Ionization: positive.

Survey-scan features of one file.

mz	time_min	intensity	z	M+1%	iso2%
787.693	4.17	2.5e4	-	-	-
980.106	4.17	2.5e4	1	86	105
655.735	4.17	2.3e4	-	-	-
657.075	4.17	2.2e4	2	111	-
664.909	4.17	2.2e4	3	105	-
566.350	4.17	2.1e4	-	-	-
581.362	4.18	5.5e4	-	-	-
574.789	4.18	5.4e4	-	-	-
796.900	4.18	5.4e4	-	-	-
796.698	4.18	5.3e4	-	-	-
805.501	4.18	5.1e4	1	73	-
797.892	4.18	4.9e4	-	-	-
575.642	4.18	4.7e4	-	-	-
991.613	4.18	4.7e4	1	72	-
580.513	4.18	4.6e4	-	-	-
575.216	4.18	4.4e4	-	-	-
991.363	4.18	4.4e4	2	84	-
666.754	4.18	4.3e4	3	195	-
574.366	4.18	4.3e4	-	-	-
797.691	4.18	4.2e4	-	-	-
797.099	4.18	4.0e4	-	-	-
581.076	4.18	4.0e4	-	-	-
574.222	4.18	3.9e4	-	-	-
675.911	4.18	3.7e4	3	81	-
664.248	4.18	3.6e4	-	-	-
575.927	4.18	3.4e4	-	-	-
798.090	4.18	3.3e4	-	-	-
574.510	4.18	3.3e4	-	-	-
797.494	4.18	3.3e4	-	-	-
578.789	4.18	3.2e4	-	-	-
571.936	4.18	3.1e4	-	-	-
575.499	4.18	3.0e4	-	-	-
569.634	4.18	3.0e4	-	-	-
574.653	4.18	2.7e4	-	-	-
571.784	4.18	2.6e4	-	-	-
796.497	4.18	2.6e4	-	-	-
797.300	4.18	2.5e4	-	-	-
992.117	4.18	2.4e4	-	-	-
572.351	4.18	2.3e4	-	-	-
671.418	4.18	2.2e4	-	-	-
798.880	4.18	2.2e4	-	-	-
993.105	4.18	2.1e4	-	-	-
991.113	4.18	2.0e4	-	-	-
578.222	4.18	1.9e4	-	-	-
798.684	4.18	1.9e4	-	-	-
671.252	4.18	1.9e4	3	122	-
665.744	4.18	1.8e4	-	-	-
574.086	4.18	1.7e4	-	-	-
581.222	4.18	6.2e4	-	-	-
682.424	4.18	5.9e4	3	89	-
682.589	4.18	5.6e4	-	-	-
587.795	4.18	5.6e4	-	-	-
681.601	4.18	5.5e4	3	82	-
580.657	4.18	5.0e4	-	-	-
805.702	4.18	5.0e4	1	80	-
580.799	4.18	4.5e4	-	-	-
674.920	4.18	4.5e4	3	167	-
581.505	4.18	4.4e4	-	-	-
575.786	4.18	4.2e4	-	-	-
582.073	4.18	4.1e4	-	-	-
581.933	4.18	4.1e4	-	-	-
581.648	4.18	4.0e4	-	-	-
587.091	4.18	4.0e4	-	-	-
581.790	4.18	3.7e4	-	-	-
805.905	4.18	3.7e4	-	-	-
815.500	4.18	3.5e4	-	-	-
815.299	4.18	3.3e4	-	-	-
588.081	4.18	3.1e4	-	-	-
580.945	4.18	2.9e4	-	-	-
674.090	4.18	2.8e4	-	-	-
678.922	4.18	2.7e4	-	-	-
815.700	4.18	2.7e4	-	-	-
682.926	4.18	2.7e4	3	121	-
806.895	4.18	2.7e4	-	-	-
578.640	4.18	2.6e4	-	-	-
678.754	4.18	2.5e4	3	81	-
672.251	4.18	2.4e4	-	-	-
805.302	4.18	2.3e4	-	-	-
582.783	4.18	2.3e4	-	-	-
681.431	4.18	2.3e4	-	-	-
588.647	4.18	2.3e4	-	-	-
578.929	4.18	2.3e4	-	-	-
807.687	4.18	2.2e4	-	-	-
586.659	4.18	2.2e4	-	-	-
807.487	4.18	2.2e4	-	-	-
673.251	4.18	2.1e4	-	-	-
585.076	4.18	2.0e4	-	-	-
806.105	4.18	2.0e4	-	-	-
814.910	4.18	1.9e4	-	-	-
679.754	4.18	1.8e4	-	-	-
798.487	4.18	1.8e4	-	-	-
576.488	4.18	1.8e4	-	-	-
255.945	4.18	1.7e4	-	-	-
676.742	4.18	1.6e4	-	-	-
593.941	4.19	6.0e4	-	-	-
587.507	4.19	5.9e4	1	52	-
586.947	4.19	5.1e4	-	-	-
586.802	4.19	4.8e4	-	-	-
587.367	4.19	4.5e4	-	-	-
688.934	4.19	4.4e4	3	103	-
814.508	4.19	4.3e4	-	-	-
588.220	4.19	4.2e4	-	-	-
593.233	4.19	4.2e4	-	-	-
594.651	4.19	4.0e4	-	-	-
823.317	4.19	4.0e4	-	-	-
593.095	4.19	3.8e4	-	-	-
593.660	4.19	3.8e4	-	-	-
594.084	4.19	3.6e4	-	-	-
814.308	4.19	3.6e4	-	-	-
588.359	4.19	3.5e4	-	-	-
594.510	4.19	3.5e4	-	-	-
823.114	4.19	3.5e4	-	-	-
593.374	4.19	3.2e4	-	-	-
814.709	4.19	3.1e4	-	-	-
594.797	4.19	3.1e4	-	-	-
824.308	4.19	3.0e4	-	-	-
587.942	4.19	3.0e4	-	-	-
824.107	4.19	2.9e4	-	-	-
597.656	4.19	2.8e4	-	-	-
823.514	4.19	2.5e4	-	-	-
688.767	4.19	2.5e4	3	180	-
592.950	4.19	2.5e4	-	-	-
815.102	4.19	2.4e4	-	-	-
686.263	4.19	2.2e4	-	-	-
594.227	4.19	2.2e4	-	-	-
591.648	4.19	2.1e4	-	-	-
814.109	4.19	1.8e4	-	-	-
590.947	4.19	1.8e4	-	-	-
597.088	4.19	1.7e4	-	-	-
600.091	4.19	5.1e4	-	-	-
689.761	4.19	5.1e4	3	70	-
600.231	4.19	4.8e4	-	-	-
697.266	4.19	4.3e4	2	44	-
696.437	4.19	4.3e4	2	62	-
606.521	4.19	4.3e4	-	-	-
606.379	4.19	4.2e4	-	-	-
696.272	4.19	4.1e4	3	80	-
600.374	4.19	3.6e4	-	-	-
599.950	4.19	3.6e4	-	-	-
697.097	4.19	3.6e4	3	88	-
599.380	4.19	3.5e4	-	-	-
600.803	4.19	3.4e4	-	-	-
600.941	4.19	3.4e4	-	-	-
605.670	4.19	3.3e4	-	-	-
599.669	4.19	3.3e4	-	-	-
600.658	4.19	2.9e4	-	-	-
831.918	4.19	2.8e4	-	-	-
832.118	4.19	2.6e4	-	-	-
833.111	4.19	2.5e4	-	-	-
600.517	4.19	2.4e4	-	-	-
696.772	4.19	2.3e4	-	-	-
824.507	4.19	2.3e4	-	-	-
601.083	4.19	2.3e4	-	-	-
585.217	4.19	2.2e4	-	-	-
599.810	4.19	2.2e4	-	-	-
832.319	4.19	2.1e4	-	-	-
593.521	4.19	2.1e4	-	-	-
832.910	4.19	2.1e4	-	-	-
833.310	4.19	2.0e4	-	-	-
597.798	4.19	2.0e4	-	-	-
841.521	4.19	1.8e4	-	-	-
841.125	4.19	1.8e4	-	-	-
823.716	4.19	1.8e4	-	-	-
607.371	4.19	1.8e4	-	-	-
606.106	4.19	1.7e4	-	-	-
697.599	4.19	1.6e4	3	118	-
832.714	4.19	1.6e4	-	-	-
693.429	4.19	1.3e4	-	-	-
596.804	4.19	1.2e4	-	-	-
687.759	4.19	1.2e4	-	-	-
612.811	4.20	4.0e4	-	-	-
605.815	4.20	3.7e4	-	-	-
606.665	4.20	3.7e4	-	-	-
703.778	4.20	3.5e4	2	73	-
612.669	4.20	3.4e4	-	-	-
605.959	4.20	3.1e4	-	-	-
704.435	4.20	3.0e4	3	90	-
703.611	4.20	2.7e4	3	85	-
607.229	4.20	2.5e4	-	-	-
607.088	4.20	2.5e4	-	-	-
606.808	4.20	2.3e4	-	-	-
840.925	4.20	2.3e4	-	-	-
710.946	4.20	2.2e4	3	102	-
606.236	4.20	2.2e4	-	-	-
840.724	4.20	2.0e4	-	-	-
849.727	4.20	2.0e4	-	-	-
850.724	4.20	2.0e4	-	-	-
849.528	4.20	2.0e4	-	-	-
841.716	4.20	2.0e4	-	-	-
841.915	4.20	1.9e4	-	-	-
606.945	4.20	1.8e4	-	-	-
842.118	4.20	1.7e4	-	-	-
850.520	4.20	1.7e4	-	-	-
705.434	4.20	1.6e4	-	-	-
613.236	4.20	1.5e4	-	-	-
609.813	4.20	1.4e4	-	-	-
607.653	4.20	1.4e4	-	-	-
696.103	4.20	1.3e4	-	-	-
607.940	4.20	1.2e4	-	-	-
612.955	4.20	3.1e4	-	-	-
611.963	4.20	3.0e4	-	-	-
618.958	4.20	2.7e4	-	-	-
612.103	4.20	2.6e4	-	-	-
711.117	4.20	2.5e4	2	76	-
718.286	4.20	2.5e4	-	-	-
613.379	4.20	2.3e4	-	-	-
619.243	4.20	2.3e4	-	-	-
618.391	4.20	2.2e4	-	-	-
612.247	4.20	2.1e4	-	-	-
613.523	4.20	2.1e4	-	-	-
618.537	4.20	2.1e4	-	-	-
718.451	4.20	2.0e4	2	63	-
618.818	4.20	1.9e4	-	-	-
619.812	4.20	1.8e4	-	-	-
612.527	4.20	1.8e4	-	-	-
849.932	4.20	1.7e4	-	-	-
619.387	4.20	1.6e4	-	-	-
611.815	4.20	1.5e4	-	-	-
859.530	4.20	1.5e4	-	-	-
726.781	4.20	1.5e4	-	-	-
858.534	4.20	1.4e4	-	-	-
610.374	4.20	1.4e4	-	-	-
711.445	4.20	1.4e4	3	208	-
850.919	4.20	1.3e4	-	-	-
858.335	4.20	1.3e4	-	-	-
712.770	4.20	1.3e4	-	-	-
612.391	4.20	1.3e4	-	-	-
859.326	4.20	1.3e4	-	-	-
619.101	4.21	3.0e4	-	-	-
625.245	4.21	2.2e4	-	-	-
719.280	4.21	2.2e4	-	-	-
625.389	4.21	2.2e4	-	-	-
631.678	4.21	2.2e4	-	-	-
624.683	4.21	2.2e4	-	-	-
631.823	4.21	2.1e4	-	-	-
625.534	4.21	1.9e4	-	-	-
725.788	4.21	1.9e4	-	-	-
619.671	4.21	1.9e4	-	-	-
719.113	4.21	1.8e4	3	72	-
618.249	4.21	1.8e4	-	-	-
624.826	4.21	1.8e4	-	-	-
630.972	4.21	1.8e4	-	-	-
631.536	4.21	1.7e4	1	62	-
624.539	4.21	1.7e4	-	-	-
626.098	4.21	1.6e4	-	-	-
624.970	4.21	1.6e4	-	-	-
858.735	4.21	1.5e4	-	-	-
625.678	4.21	1.4e4	-	-	-
725.954	4.21	1.4e4	2	123	-
726.620	4.21	1.3e4	-	-	-
625.818	4.21	1.3e4	-	-	-
619.525	4.21	1.2e4	-	-	-
632.243	4.21	1.2e4	-	-	-
618.677	4.21	1.1e4	-	-	-
867.140	4.21	1.1e4	-	-	-
607.802	4.21	1.1e4	-	-	-
868.135	4.21	1.1e4	-	-	-
727.444	4.21	1.0e4	-	-	-
850.328	4.21	9.6e3	-	-	-
877.136	4.21	9.4e3	-	-	-
719.613	4.21	8.9e3	3	135	-
626.240	4.21	8.5e3	-	-	-
630.826	4.21	1.7e4	-	-	-
631.968	4.21	1.3e4	-	-	-
471.183	4.21	1.2e4	-	-	-
733.953	4.21	1.2e4	-	-	-
638.679	4.21	1.0e4	-	-	-
876.145	4.21	9.9e3	-	-	-
637.688	4.21	9.7e3	-	-	-
637.121	4.21	9.6e3	-	-	-
632.388	4.21	9.5e3	-	-	-
741.293	4.21	9.5e3	-	-	-
740.300	4.21	9.4e3	3	76	-
741.124	4.21	9.4e3	-	-	-
632.107	4.21	9.0e3	-	-	-
734.782	4.21	6.3e3	-	-	-
637.968	4.22	1.5e4	-	-	-
637.828	4.22	1.5e4	-	-	-
644.259	4.22	1.1e4	-	-	-
732.960	4.22	1.0e4	3	118	-
637.261	4.22	1.0e4	-	-	-
644.403	4.22	9.8e3	-	-	-
643.696	4.22	9.4e3	-	-	-
643.550	4.22	8.4e3	-	-	-
261.110	4.22	8.1e3	-	-	-
643.406	4.22	7.6e3	-	-	-
643.977	4.22	7.2e3	-	-	-
884.751	4.22	7.1e3	-	-	-
649.986	4.22	6.6e3	-	-	-
644.826	4.22	6.3e3	-	-	-
903.556	4.22	6.2e3	-	-	-
643.837	4.22	6.1e3	-	-	-
732.790	4.22	6.1e3	3	162	-
748.627	4.22	5.7e3	-	-	-
747.638	4.22	5.4e3	3	114	-
649.698	4.23	5.6e3	-	-	-
893.759	4.23	5.3e3	-	-	-
357.137	4.23	5.0e3	-	-	-
649.841	4.23	7.1e3	-	-	-
656.837	4.23	4.9e3	-	-	-
656.979	4.23	4.5e3	-	-	-
657.406	4.23	4.5e3	-	-	-
656.696	4.23	4.5e3	-	-	-
307.180	4.26	8.5e3	1	25	-
455.290	4.26	1.4e4	1	24	-
314.134	4.26	6.0e3	-	-	-
247.244	4.27	2.0e4	1	8	-
479.141	4.28	2.1e4	1	17	103
439.161	4.28	7.7e3	-	-	-
435.379	4.28	5.5e3	-	-	-
929.134	4.28	4.5e3	-	-	-
290.073	4.28	1.2e4	1	13	44
429.240	4.28	5.1e3	-	-	-
202.215	4.30	8.3e3	-	-	-
398.342	4.30	5.7e3	-	-	-
353.227	4.30	6.2e3	-	-	-
245.135	4.32	6.4e3	-	-	-
257.975	4.32	5.1e3	-	-	-
199.181	4.35	1.9e4	1	11	-
262.236	4.36	8.1e3	-	-	-
255.942	4.36	1.6e4	-	-	-
716.456	4.37	6.2e4	1	34	7
558.362	4.37	2.8e4	1	27	-
412.285	4.37	3.0e4	1	24	-
430.293	4.37	2.3e4	1	26	-
504.262	4.37	1.2e4	-	-	-
252.636	4.37	1.0e4	-	-	-
488.294	4.37	7.6e3	1	29	-
163.075	4.39	5.1e3	-	-	-
245.135	4.40	1.1e4	-	-	-
246.151	4.40	2.2e4	1	12	-
160.986	4.43	8.5e3	-	-	-
742.454	4.45	4.9e3	-	-	-
298.044	4.51	3.5e4	-	-	-
316.054	4.51	1.2e4	-	-	-
318.877	4.51	1.2e4	-	-	-
273.955	4.51	1.1e4	-	-	-
101.950	4.51	8.7e3	-	-	-
231.907	4.51	7.8e3	-	-	-
151.035	4.51	6.3e3	-	-	-
257.975	4.53	5.2e3	1	21	-
272.936	4.53	9.7e3	-	-	-
557.220	4.56	5.0e3	1	32	-
287.173	4.60	1.5e4	1	15	-
141.957	4.61	7.7e3	-	-	-
143.995	4.63	4.8e4	-	-	-
367.135	4.63	1.1e4	-	-	-
257.979	4.64	5.5e3	-	-	-
250.177	4.65	1.4e4	-	-	-
273.955	4.65	5.2e3	-	-	-
279.092	4.67	1.1e4	-	-	-
362.192	4.68	6.4e3	1	16	-
271.188	4.70	1.3e4	1	13	-
113.962	4.71	1.7e4	-	-	-
225.195	4.71	3.3e4	1	12	-
185.022	4.71	5.0e3	-	-	-
128.019	4.72	1.4e4	-	-	-
255.942	4.73	1.8e4	-	-	-
344.212	4.73	5.8e3	1	26	-
257.975	4.73	5.1e3	1	26	-
292.150	4.73	6.1e4	1	15	-
308.125	4.74	6.7e3	-	-	-
169.048	4.74	4.9e3	-	-	-
156.040	4.77	5.9e3	-	-	-
359.289	4.79	8.6e3	-	-	-
260.166	4.79	6.8e3	-	-	-
126.989	4.80	4.8e3	-	-	-
369.106	4.80	7.1e3	1	19	-
273.951	4.80	4.6e3	-	-	-
373.273	4.83	7.9e3	1	30	-
355.263	4.83	2.5e4	1	24	-
353.157	4.83	7.9e3	1	18	-
219.899	4.84	5.7e3	-	-	-
141.982	4.85	6.4e3	-	-	-
309.131	4.86	2.1e4	1	14	-
112.977	4.86	1.0e4	-	-	-
475.242	4.86	9.5e3	1	25	-
255.157	4.87	5.5e3	-	-	-
82.014	4.87	4.5e3	-	-	-
255.945	4.88	2.1e4	-	-	-
299.183	4.90	4.6e4	1	13	-
414.299	4.90	4.1e4	1	23	4
130.966	4.90	2.9e4	-	-	-
472.302	4.90	5.2e3	-	-	-
257.979	4.90	4.8e3	-	-	-
488.269	4.91	6.3e3	-	-	-
230.246	4.94	3.8e4	1	15	-
318.298	4.95	5.0e3	-	-	-
123.040	4.96	1.3e4	-	-	-
257.975	4.97	4.8e3	-	-	-
290.268	4.98	5.3e4	1	16	-
614.181	4.98	5.1e3	1	39	-
245.077	4.98	6.0e3	-	-	-
90.506	4.99	4.7e3	-	-	-
288.291	4.99	6.7e3	-	-	-
385.306	5.00	1.2e4	1	24	-
358.228	5.00	5.1e3	-	-	-
218.912	5.01	4.1e4	-	-	-
298.044	5.01	3.1e4	-	-	-
88.953	5.01	1.9e4	-	-	-
